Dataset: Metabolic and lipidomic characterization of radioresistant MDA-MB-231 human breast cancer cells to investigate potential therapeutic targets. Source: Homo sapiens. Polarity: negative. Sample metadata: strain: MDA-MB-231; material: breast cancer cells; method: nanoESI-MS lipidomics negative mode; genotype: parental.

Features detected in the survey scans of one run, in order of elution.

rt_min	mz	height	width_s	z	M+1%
1.33	787.2	5.1e3	3	-	-
1.33	618.2	2.8e3	12	-	-
1.33	911.7	2.0e3	2	-	-
1.33	792.6	1.9e3	3	-	-
1.33	805.5	3.0e3	11	-	-
1.33	589.2	2.9e3	6	-	-
1.33	1014.4	2.6e3	2	-	-
1.33	816.6	2.3e3	1	-	-
1.33	1062.2	2.3e3	12	-	-
1.33	533.2	2.1e3	4	-	-
1.33	599.4	2.0e3	5	-	-
1.33	862.7	1.8e3	4	-	-
1.34	718.6	2.9e3	2	-	-
1.34	750.6	2.7e3	3	-	-
1.34	507.2	2.6e3	5	-	-
1.34	533.8	2.4e3	4	-	-
1.34	633.3	2.1e3	2	-	-
1.34	762.1	2.1e3	1	-	-
1.34	816.4	1.9e3	4	1	70
1.34	511.5	3.2e3	3	1	51
1.34	775.6	3.1e3	5	-	-
1.34	716.6	2.1e3	2	1	54
1.34	556.1	2.0e3	4	-	-
1.34	569.5	1.9e3	5	-	-
1.34	581.7	2.0e3	1	-	-
1.34	582.3	5.1e3	9	-	-
1.34	596.4	4.8e3	3	-	-
1.34	558.0	2.7e3	7	-	-
1.34	630.9	2.6e3	8	-	-
1.34	634.4	2.1e3	24	-	-
1.34	791.4	2.1e3	8	-	-
1.35	582.6	5.0e3	7	-	-
1.35	592.1	4.9e3	13	-	-
1.35	886.6	4.7e3	10	-	-
1.35	759.2	3.0e3	3	-	-
1.35	1038.5	2.1e3	9	1	94
1.35	757.5	1.9e3	3	-	-
1.35	887.6	4.9e3	4	1	75
1.35	758.3	3.6e3	9	-	-
1.35	593.5	3.3e3	2	-	-
1.35	582.0	3.1e3	2	-	-
1.35	580.5	2.8e3	2	-	-
1.35	722.8	2.8e3	1	-	-
1.35	810.5	2.8e3	8	1	54
1.35	777.4	2.4e3	2	-	-
1.35	1038.9	2.2e3	10	-	-
1.35	773.7	2.1e3	5	-	-
1.35	641.0	2.0e3	6	-	-
1.35	1064.2	2.0e3	2	-	-
1.35	577.4	2.5e3	9	-	-
1.35	762.6	2.3e3	6	1	53
1.35	874.5	1.9e3	4	-	-
1.35	579.1	2.7e3	11	-	-
1.35	864.6	2.7e3	3	-	-
1.35	633.1	2.7e3	9	-	-
1.35	758.7	2.6e3	7	-	-
1.35	784.6	2.6e3	10	-	-
1.35	1014.4	1.9e3	2	-	-
1.35	511.1	4.3e3	10	-	-
1.35	611.0	4.3e3	1	-	-
1.35	590.0	3.6e3	3	-	-
1.35	836.5	3.3e3	4	-	-
1.35	613.4	2.9e3	9	-	-
1.35	859.6	2.3e3	6	-	-
1.35	532.8	2.0e3	7	-	-
1.35	592.7	2.0e3	2	-	-
1.35	484.2	1.9e3	7	-	-
1.36	783.8	3.1e3	6	-	-
1.36	591.8	2.9e3	5	-	-
1.36	615.5	2.9e3	2	-	-
1.36	597.3	2.9e3	18	-	-
1.36	600.3	2.5e3	7	-	-
1.36	549.2	2.3e3	5	-	-
1.36	812.5	2.2e3	12	-	-
1.36	560.5	4.0e3	2	-	-
1.36	580.2	3.4e3	8	-	-
1.36	607.3	3.1e3	3	-	-
1.36	774.6	2.2e3	9	-	-
1.36	635.1	2.0e3	11	-	-
1.36	557.1	3.7e3	9	-	-
1.36	758.0	3.1e3	7	-	-
1.36	593.3	3.1e3	13	-	-
1.36	512.2	2.2e3	12	-	-
1.36	864.7	2.9e3	3	1	56
1.36	718.6	2.9e3	5	-	-
1.36	831.4	2.2e3	5	-	-
1.36	621.1	1.9e3	8	-	-
1.36	744.6	2.0e3	5	-	-
1.36	837.8	1.9e3	4	-	-
1.37	789.5	4.3e3	8	-	-
1.37	818.5	3.7e3	6	1	68
1.37	790.5	3.7e3	4	-	-
1.37	550.5	2.6e3	6	-	-
1.37	639.7	2.0e3	5	-	-
1.37	890.6	1.9e3	10	-	-
1.37	835.6	5.0e3	6	-	-
1.37	535.7	4.3e3	1	-	-
1.37	538.7	4.0e3	2	-	-
1.37	540.4	2.3e3	1	-	-
1.37	1040.1	2.2e3	9	-	-
